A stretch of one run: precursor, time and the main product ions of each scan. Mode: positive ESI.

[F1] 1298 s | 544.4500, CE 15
127.107:73
137.980:43
142.092:41
155.142:41
161.098:51
164.130:49
183.165:84
275.224:63
292.743:45
309.913:55
315.127:52
318.954:50
341.859:60
354.051:38
355.280:1000
356.288:179
367.135:49
367.444:85
374.725:44
383.311:194
390.350:45
450.952:42
457.785:70
467.397:42
467.937:48
477.105:37
495.015:37
529.372:41

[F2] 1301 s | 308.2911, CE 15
51.911:181
67.054:349
96.910:193
114.089:518
128.104:361
129.110:590
130.916:470
143.053:434
147.115:241
163.143:241
182.150:361
192.945:216
224.915:205
225.200:542
228.039:398
240.099:349
242.751:470
263.207:349
264.120:205
270.090:313
275.848:265
276.928:193
279.081:265
284.759:277
289.350:385
299.273:711
299.846:663
308.293:1000

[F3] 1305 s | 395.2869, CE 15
66.013:187
78.972:126
119.084:139
133.103:126
136.960:140
138.180:126
203.103:266
206.083:189
211.873:295
268.921:116
270.186:126
294.117:164
294.878:164
296.707:222
299.150:140
313.879:140
330.740:116
334.038:121
334.181:353
338.105:140
348.754:121
349.422:135
358.228:130
373.846:121
374.005:121
383.746:372
391.974:179
395.287:1000

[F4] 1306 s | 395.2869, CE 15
136.086:243
137.129:85
145.162:89
147.082:100
157.102:209
159.079:133
159.156:271
162.066:71
166.163:137
175.149:105
181.079:114
189.086:105
222.939:67
259.998:266
266.894:114
282.912:261
284.187:428
286.179:195
323.107:67
341.276:114
345.033:152
354.850:119
374.341:219
384.001:109
393.321:124
395.288:1000

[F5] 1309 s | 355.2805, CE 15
85.064:150
91.056:156
95.087:244
113.096:262
119.083:131
121.063:94
143.083:144
145.098:150
153.841:1000
182.885:94
209.805:112
225.143:225
230.073:331
239.175:156
261.949:119
267.932:225
269.334:137
340.059:88
347.743:94
355.282:94

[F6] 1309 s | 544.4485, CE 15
95.087:35
137.130:33
137.142:34
185.153:35
355.280:1000
356.284:179
383.311:438
384.311:120
384.323:40
519.719:37

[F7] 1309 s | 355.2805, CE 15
88.021:425
93.071:1000
95.083:301
105.068:205
122.104:205
133.098:219
175.145:313
193.157:205
199.105:384
203.126:192
214.125:452
261.123:205
276.173:274
288.821:479
301.181:233
326.958:370

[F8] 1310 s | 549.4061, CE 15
92.057:122
120.129:142
138.036:145
152.038:122
154.154:130
264.055:158
313.234:154
324.703:134
341.093:158
342.111:130
342.156:118
377.256:195
388.163:232
399.491:161
402.710:154
410.992:122
414.271:193
427.113:130
429.325:217
437.431:154
445.845:173
460.385:205
460.416:169
475.174:138
489.419:177
511.335:138
522.093:126
549.404:1000

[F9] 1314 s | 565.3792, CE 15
69.097:742
84.052:510
121.901:429
138.126:510
162.995:417
194.902:394
278.136:417
282.955:789
283.281:383
311.286:441
351.051:371
357.241:545
366.036:476
395.739:452
406.244:568
416.310:394
439.979:429
453.028:417
466.472:464
468.012:905
474.533:371
480.964:452
507.173:580
526.717:510
541.315:417
547.836:464
548.658:464
565.377:1000

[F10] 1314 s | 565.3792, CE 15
56.897:130
108.127:136
109.100:139
169.089:176
171.131:194
236.138:185
255.226:130
265.301:250
269.164:176
270.315:241
311.292:324
314.101:343
322.133:130
413.407:148
426.497:148
446.650:176
467.851:204
470.212:139
471.318:194
475.159:361
495.978:278
500.656:139
524.626:185
534.864:213
536.546:343
542.342:139
553.781:250
565.371:1000

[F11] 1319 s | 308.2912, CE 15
72.044:114
91.053:94
119.082:66
123.117:100
128.105:81
142.123:114
147.115:71
156.075:81
170.151:166
196.163:104
196.170:152
210.115:71
212.204:114
291.804:138
308.292:1000

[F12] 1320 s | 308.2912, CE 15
72.043:368
85.101:153
105.067:327
108.043:419
114.092:337
128.107:214
136.952:297
142.120:297
149.128:164
156.132:307
161.130:153
167.162:204
184.168:521
196.121:286
196.167:184
201.837:235
208.087:194
224.192:337
239.218:235
240.221:184
266.286:266
294.274:266
308.290:1000

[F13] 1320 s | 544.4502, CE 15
81.069:152
107.844:98
127.112:190
155.142:87
179.039:95
179.153:146
248.093:82
283.268:95
319.216:98
355.278:1000
355.284:687
356.275:100
356.283:390
356.291:92
383.314:333
384.313:219
384.321:115
388.000:85
391.295:85
408.987:103
451.344:85
466.308:85
470.808:90
499.779:100
501.706:134
512.935:113
531.810:85
537.807:90

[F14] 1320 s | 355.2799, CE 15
91.114:422
93.068:355
107.054:489
141.070:422
152.132:422
166.025:489
198.959:800
231.285:689
252.019:444
267.044:422
271.160:733
313.338:1000
326.953:622
344.744:600
355.284:311

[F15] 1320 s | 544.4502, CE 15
69.998:124
81.069:31
127.111:50
155.141:68
233.136:78
335.056:33
355.280:1000
356.284:195
357.100:45
363.333:31
371.160:56
383.312:279
384.306:34
384.313:81
401.333:39

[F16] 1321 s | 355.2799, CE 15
62.918:294
77.917:412
94.004:373
128.966:294
130.079:1000
131.085:373
198.242:471
229.873:294
287.219:314
314.175:784
322.805:333

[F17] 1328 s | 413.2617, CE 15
105.875:368
110.079:532
120.128:645
124.989:499
131.083:371
182.907:758
189.876:355
207.808:484
238.132:323
238.831:1000
239.747:419
247.915:516
263.197:726
264.703:564
278.143:419
288.076:419
308.045:629
322.881:323
324.981:532
326.160:516
333.381:387
351.297:371
363.946:339
384.375:726
404.014:597
404.831:355
406.458:339
413.260:533

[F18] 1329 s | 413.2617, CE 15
79.899:136
89.937:154
126.072:877
135.115:353
169.000:172
189.014:136
206.038:145
229.097:371
239.725:145
266.777:262
288.083:262
301.139:353
302.141:208
304.036:127
314.993:262
315.980:163
360.193:172
371.133:226
399.812:145
406.370:280
410.433:262
413.260:1000

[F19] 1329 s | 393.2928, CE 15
51.985:120
62.028:112
67.890:104
71.957:94
109.099:160
127.991:86
132.896:101
149.016:92
149.021:385
150.027:291
168.819:112
175.116:129
189.029:137
217.872:81
231.960:112
247.906:109
261.248:112
263.761:101
281.167:87
298.974:146
300.927:104
307.098:112
326.299:87
333.771:101
367.950:95
382.834:210
386.463:95
393.292:1000

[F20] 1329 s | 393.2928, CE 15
93.033:416
113.846:286
114.000:1000
121.028:260
121.117:247
123.031:182
132.113:208
149.022:701
150.026:208
151.027:706
151.031:235
197.040:364
214.192:610
253.739:195
280.028:195
281.171:195
282.175:338
286.152:247
296.159:312
303.939:299
339.878:195
340.060:377
358.337:247
393.291:273

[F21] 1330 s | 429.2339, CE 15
53.994:447
81.892:526
117.070:553
131.130:671
138.127:987
159.014:645
166.905:408
172.979:540
217.961:434
224.217:421
227.758:619
229.876:658
258.017:776
285.123:447
311.294:605
312.049:553
316.904:434
317.738:395
318.001:645
323.668:474
326.816:460
340.820:408
345.337:526
357.001:474
373.902:803
374.147:474
409.947:1000
415.379:500

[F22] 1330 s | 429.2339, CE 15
98.098:222
110.848:304
168.096:213
175.107:176
185.838:333
192.021:167
206.104:324
227.275:139
237.859:324
250.722:176
272.070:185
278.887:213
297.215:185
298.113:157
311.284:288
311.290:1000
312.285:167
338.353:185
350.936:297
355.199:241
365.314:130
375.147:204
379.034:297
381.175:287
399.062:139
410.375:139

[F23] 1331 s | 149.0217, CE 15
63.078:432
67.729:1000
68.635:536
83.833:541
97.613:784
129.256:487
132.063:406

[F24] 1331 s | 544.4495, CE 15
81.070:211
85.104:77
93.124:191
155.137:98
184.888:283
193.014:124
211.148:98
245.134:186
256.089:93
287.931:119
325.155:139
355.273:338
355.282:1000
356.281:325
357.281:77
378.955:139
383.310:792
383.320:162
383.962:134
384.311:345
414.499:93
434.938:124
443.121:82
472.443:103
486.247:129
517.057:119
527.390:98
544.448:113

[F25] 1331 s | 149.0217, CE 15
57.536:578
86.983:355
98.814:533
101.502:333
132.601:1000
142.346:422

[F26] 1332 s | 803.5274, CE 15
301.142:30
413.260:1000
414.256:46
414.264:162
741.143:31

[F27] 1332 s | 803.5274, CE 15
413.262:1000
414.264:288
415.267:52
628.671:35

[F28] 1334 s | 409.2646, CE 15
66.902:350
72.905:812
73.022:438
77.040:400
102.038:325
153.091:438
178.183:488
185.056:400
210.086:425
251.263:400
255.946:475
260.037:400
263.178:1000
283.196:325
283.253:413
309.179:788
316.660:525
324.009:350
325.888:462
335.269:450
343.220:475
347.917:350
353.273:488
361.437:475
375.738:363
383.412:525
394.898:462
406.269:350

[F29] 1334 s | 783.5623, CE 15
297.810:51
393.291:1000
393.316:55
394.296:308
395.302:67
413.260:526
414.266:106
445.309:38
508.580:46
651.811:40
686.499:33

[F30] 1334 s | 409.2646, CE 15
95.111:381
149.024:428
193.067:738
211.139:427
226.158:548
228.897:524
321.778:857
330.897:452
346.005:548
356.708:476
360.076:1000
389.959:571
395.841:428
400.177:524

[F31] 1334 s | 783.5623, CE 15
301.136:74
393.291:1000
393.718:35
394.297:315
413.261:497
414.238:32
414.264:165

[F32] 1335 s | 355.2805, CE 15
106.125:573
146.036:484
169.095:581
255.166:452
259.259:516
262.230:807
269.202:774
296.075:548
308.828:1000
328.043:677

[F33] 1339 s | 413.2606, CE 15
67.080:203
74.076:235
128.875:295
144.163:591
148.090:174
161.194:215
163.143:248
171.004:195
172.847:396
174.207:906
215.974:188
234.802:302
249.951:188
288.822:201
295.791:188
296.938:248
302.147:301
322.898:221
341.292:208
350.842:208
357.055:201
383.303:221
385.344:188
393.886:208
399.077:215
403.678:530
404.256:174
413.259:1000

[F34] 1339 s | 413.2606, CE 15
85.032:286
131.077:195
197.833:416
209.875:195
213.058:286
217.200:286
233.983:208
236.058:610
244.084:299
245.125:182
271.147:221
302.143:312
348.805:273
356.718:260
357.131:506
362.224:506
388.337:247
395.183:416
407.984:299
413.258:1000

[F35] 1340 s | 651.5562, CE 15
56.901:199
72.909:123
111.120:126
115.086:457
116.086:123
118.956:158
141.063:123
171.127:161
185.808:120
298.698:196
381.984:167
395.322:445
406.321:155
430.515:186
464.001:129
474.671:145
505.989:183
549.465:211
549.531:205
579.395:129
580.917:145
584.414:183
616.840:145
633.551:287
633.992:161
635.556:120
651.550:544
651.563:1000

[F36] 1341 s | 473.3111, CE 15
75.028:115
81.874:77
112.894:124
151.874:115
152.839:79
229.862:60
249.066:855
250.067:293
253.281:90
273.010:58
277.938:107
297.768:66
305.127:1000
306.137:60
311.932:70
320.350:79
361.184:929
362.194:355
364.140:70
386.657:88
390.148:64
398.122:64
413.328:92
417.249:139
418.249:107
428.463:83
446.780:75
471.702:107

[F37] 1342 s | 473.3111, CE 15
147.116:54
148.049:36
173.032:52
249.063:736
250.065:39
250.072:64
274.847:31
287.234:42
295.941:32
305.128:400
306.131:102
306.167:37
361.188:1000
362.190:270
417.246:146
418.256:70
473.310:35

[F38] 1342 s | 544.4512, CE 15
83.086:54
109.097:64
216.836:80
327.246:58
328.169:104
342.262:55
355.270:254
355.280:1000
357.019:46
361.185:178
383.309:850
384.313:138
385.116:58
414.370:49
443.177:70

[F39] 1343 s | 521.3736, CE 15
82.068:156
86.116:259
145.096:160
149.005:185
197.092:140
218.207:197
263.126:152
285.736:156
287.005:242
322.858:279
326.868:267
329.251:172
330.979:140
337.671:177
338.198:140
352.713:189
364.888:144
373.394:168
375.715:177
392.696:222
406.689:259
416.223:193
433.338:181
480.174:205
495.793:160
507.243:185
508.025:201
521.373:1000

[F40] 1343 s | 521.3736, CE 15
167.103:75
191.173:97
199.105:148
232.100:69
253.908:95
281.848:85
315.129:72
327.243:120
327.365:76
339.313:85
350.236:101
355.277:103
355.285:137
358.345:120
377.260:104
389.767:69
394.310:186
396.956:69
407.715:72
420.167:104
435.243:151
455.025:113
457.685:107
461.530:88
464.248:91
473.953:154
499.056:82
521.372:1000

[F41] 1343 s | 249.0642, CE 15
60.963:202
69.909:384
73.038:202
74.963:192
77.038:1000
89.042:333
100.041:222
119.110:270
122.936:172
124.872:263
128.901:202
135.878:172
153.067:414
164.093:313
164.992:424
184.915:182
190.050:263
192.041:222
193.078:354
194.105:263
208.108:586
209.130:212
218.199:495
226.809:525
230.883:222
234.816:455
245.771:192
247.036:444

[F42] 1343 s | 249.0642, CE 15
77.038:82
126.044:137
134.060:181
155.023:392
169.100:70
178.075:79
190.102:123
192.985:66
197.080:70
236.797:137
249.063:1000

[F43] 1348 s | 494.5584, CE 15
69.064:8
107.088:20
170.843:21
173.048:12
227.200:13
239.234:10
251.051:15
266.166:11
270.314:23
284.267:13
298.341:14
311.187:13
327.073:9
331.674:11
352.095:27
385.277:13
436.043:11
437.997:15
439.291:15
448.879:14
449.382:10
452.732:9
454.232:17
455.314:18
476.983:9
479.462:33
490.420:20
494.560:1000

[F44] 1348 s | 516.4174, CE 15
81.952:301
127.111:70
155.141:40
327.247:296
355.280:1000
356.286:231
419.789:37

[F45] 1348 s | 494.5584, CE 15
196.867:9
205.194:14
241.268:9
242.285:17
243.289:11
262.118:11
270.312:41
270.736:10
271.316:50
274.124:9
284.065:9
288.684:9
295.254:21
298.339:12
343.187:12
369.415:11
382.764:15
385.197:11
394.379:13
406.749:10
429.727:27
447.129:30
454.285:38
471.441:26
481.423:9
482.733:18
487.454:12
494.559:1000

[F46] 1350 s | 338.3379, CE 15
62.965:293
71.086:281
98.938:329
103.007:281
107.868:302
118.953:281
130.864:415
139.113:268
183.217:1000
189.785:585
192.038:293
200.795:354
214.093:622
219.206:366
220.744:317
221.228:342
227.946:342
246.147:329
266.220:585
269.947:268
277.707:305
286.903:537
297.328:671
297.333:258
302.260:305
317.966:317
320.268:708
338.342:329

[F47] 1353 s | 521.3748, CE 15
51.038:73
68.968:46
90.883:62
123.117:55
138.135:69
165.973:46
225.111:44
238.199:107
245.907:79
249.871:44
288.236:64
297.031:159
317.032:57
327.252:68
349.233:232
355.281:212
356.284:65
368.434:53
377.258:181
388.361:48
393.173:62
396.082:80
428.171:84
445.360:46
446.501:54
454.930:102
497.197:46
521.375:1000

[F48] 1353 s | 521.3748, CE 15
111.046:37
124.920:53
127.108:25
165.087:68
191.105:36
244.921:28
258.155:35
264.056:57
283.347:56
327.247:105
337.836:29
349.234:58
355.274:88
355.283:152
355.899:48
356.916:39
359.126:50
370.012:34
377.260:167
377.799:29
378.271:37
474.171:31
475.285:29
479.318:33
497.103:48
501.073:28
518.318:52
521.377:1000

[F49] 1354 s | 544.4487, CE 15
109.949:75
129.096:154
148.012:73
156.806:81
162.014:85
169.962:77
219.852:94
243.034:81
259.861:98
262.826:85
300.188:138
328.162:92
331.145:73
334.888:69
355.283:1000
356.279:238
369.271:131
381.272:71
383.312:260
384.317:158
389.199:72
405.171:104
409.270:71
455.295:88
471.362:90
474.967:71
511.394:73
539.448:77

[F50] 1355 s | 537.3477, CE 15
75.018:377
116.844:418
151.198:582
186.064:398
216.829:357
217.120:602
236.947:377
251.230:428
277.850:326
283.870:388
294.252:500
296.825:337
297.263:612
313.170:551
316.729:490
325.972:786
330.362:531
342.310:357
442.210:326
442.386:337
447.545:428
470.183:561
475.009:694
479.063:347
487.555:337
518.953:663
534.883:418
537.345:1000

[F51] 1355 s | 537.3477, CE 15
193.054:433
212.078:263
212.988:403
221.076:403
237.126:341
253.023:418
257.230:836
258.030:681
280.256:279
282.278:805
291.178:464
298.068:279
327.118:279
337.916:387
340.832:387
363.216:279
383.888:619
428.189:294
431.327:418
451.763:294
461.008:960
476.990:356
481.368:310
486.803:464
497.176:356
504.696:310
520.364:294
537.346:1000

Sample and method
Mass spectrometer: Waters SYNAPT G2-S
